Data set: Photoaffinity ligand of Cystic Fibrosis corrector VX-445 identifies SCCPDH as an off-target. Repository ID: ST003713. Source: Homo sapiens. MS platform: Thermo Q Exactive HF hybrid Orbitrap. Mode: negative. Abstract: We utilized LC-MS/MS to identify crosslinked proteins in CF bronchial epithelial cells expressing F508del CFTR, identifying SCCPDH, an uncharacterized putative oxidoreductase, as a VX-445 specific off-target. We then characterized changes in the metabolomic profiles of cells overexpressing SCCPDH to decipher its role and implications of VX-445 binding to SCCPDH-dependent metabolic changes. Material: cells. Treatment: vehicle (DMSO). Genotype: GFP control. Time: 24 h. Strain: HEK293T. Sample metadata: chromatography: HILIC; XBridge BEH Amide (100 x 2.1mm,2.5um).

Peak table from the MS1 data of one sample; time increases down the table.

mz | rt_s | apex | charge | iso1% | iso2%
827.858 | 363 | 5.7e4 | - | - | -
124.121 | 363 | 1.8e5 | - | - | -
974.496 | 363 | 4.4e4 | - | - | -
759.370 | 363 | 1.1e5 | - | - | -
623.394 | 363 | 5.1e4 | - | - | -
1019.820 | 364 | 6.2e4 | - | - | -
952.167 | 364 | 2.9e4 | - | - | -
182.977 | 364 | 4.7e4 | - | - | -
963.333 | 365 | 7.5e4 | - | - | -
691.415 | 365 | 7.4e4 | - | - | -
861.852 | 365 | 6.4e4 | 1 | 23 | -
1031.855 | 365 | 2.7e4 | - | - | -
793.364 | 365 | 1.0e5 | 1 | 17 | -
997.326 | 365 | 7.2e4 | - | - | -
883.512 | 365 | 2.5e4 | - | - | -
962.830 | 365 | 2.0e5 | 1 | 21 | -
622.892 | 365 | 1.5e5 | - | - | -
725.877 | 365 | 1.1e5 | 1 | 34 | -
1042.482 | 365 | 4.8e4 | - | - | -
900.855 | 365 | 2.6e4 | - | - | -
894.843 | 365 | 2.6e5 | - | - | -
759.870 | 365 | 5.6e4 | - | - | -
997.158 | 365 | 3.6e4 | - | - | -
248.953 | 365 | 3.3e4 | - | - | -
963.365 | 366 | 9.1e4 | - | - | -
1042.150 | 366 | 8.1e4 | - | - | -
974.162 | 366 | 7.7e4 | - | - | -
951.499 | 366 | 7.1e4 | - | - | -
1019.487 | 366 | 7.1e4 | - | - | -
113.282 | 366 | 2.7e4 | - | - | -
114.989 | 366 | 2.6e5 | - | - | -
1030.818 | 366 | 1.4e5 | - | - | -
793.396 | 366 | 1.2e5 | 1 | 23 | -
827.358 | 366 | 1.0e5 | - | - | -
793.899 | 366 | 4.8e4 | 2 | 59 | -
929.874 | 366 | 3.9e4 | - | - | -
658.890 | 366 | 3.7e4 | - | - | -
96.236 | 366 | 2.6e4 | - | - | -
386.939 | 366 | 1.3e5 | - | - | -
181.976 | 366 | 1.2e5 | - | - | -
827.391 | 366 | 1.1e5 | - | - | -
1031.353 | 366 | 5.2e4 | - | - | -
79.957 | 366 | 3.6e4 | - | - | -
725.911 | 366 | 3.0e4 | - | - | -
1031.320 | 366 | 5.2e4 | 2 | 67 | -
951.833 | 366 | 3.9e4 | - | - | -
657.421 | 366 | 3.4e4 | - | - | -
112.689 | 366 | 3.2e4 | - | - | -
84.991 | 366 | 3.1e4 | - | - | -
793.932 | 367 | 8.7e4 | - | - | -
929.907 | 367 | 5.1e4 | - | - | -
906.174 | 367 | 4.7e4 | - | - | -
1019.846 | 367 | 4.0e4 | - | - | -
1036.329 | 367 | 3.7e4 | - | - | -
691.917 | 367 | 2.4e4 | - | - | -
996.824 | 367 | 2.6e5 | 1 | 26 | -
895.378 | 367 | 1.2e5 | - | - | -
395.957 | 367 | 1.2e5 | - | - | -
453.993 | 367 | 9.7e4 | - | - | -
895.846 | 367 | 5.8e4 | - | - | -
725.376 | 367 | 1.3e5 | - | - | -
861.351 | 367 | 1.1e5 | - | - | -
929.371 | 367 | 1.1e5 | 1 | 27 | -
589.969 | 367 | 1.1e5 | - | - | -
725.409 | 367 | 9.4e4 | - | - | -
657.957 | 367 | 9.4e4 | - | - | -
521.981 | 367 | 8.8e4 | - | - | -
531.932 | 367 | 8.7e4 | - | - | -
929.340 | 367 | 8.5e4 | 2 | 86 | -
657.388 | 367 | 7.7e4 | - | - | -
79.239 | 367 | 3.9e4 | - | - | -
793.865 | 367 | 8.1e4 | - | - | -
318.018 | 367 | 5.2e4 | - | - | -
895.880 | 367 | 4.3e4 | - | - | -
1042.508 | 367 | 3.0e4 | - | - | -
72.990 | 367 | 2.9e4 | - | - | -
386.006 | 368 | 7.5e4 | - | - | -
250.031 | 368 | 3.2e4 | - | - | -
1019.820 | 368 | 3.0e4 | - | - | -
327.970 | 368 | 1.4e5 | - | - | -
725.944 | 368 | 1.1e5 | - | - | -
827.893 | 368 | 5.3e4 | - | - | -
951.833 | 368 | 3.3e4 | - | - | -
963.899 | 368 | 2.8e4 | - | - | -
182.043 | 368 | 1.4e5 | - | - | -
963.867 | 368 | 4.3e4 | - | - | -
1002.335 | 368 | 4.0e4 | - | - | -
759.904 | 368 | 4.0e4 | 2 | 67 | -
691.382 | 369 | 1.1e5 | - | - | -
463.944 | 369 | 9.6e4 | - | - | -
113.007 | 369 | 7.0e4 | - | - | -
997.492 | 369 | 3.3e4 | - | - | -
929.172 | 369 | 2.9e4 | - | - | -
102.957 | 369 | 2.8e4 | - | - | -
794.935 | 369 | 2.6e4 | - | - | -
114.055 | 369 | 1.9e5 | - | - | -
259.982 | 369 | 8.3e4 | - | - | -
997.359 | 369 | 8.1e4 | - | - | -
861.886 | 369 | 5.3e4 | - | - | -
997.860 | 369 | 3.7e4 | - | - | -
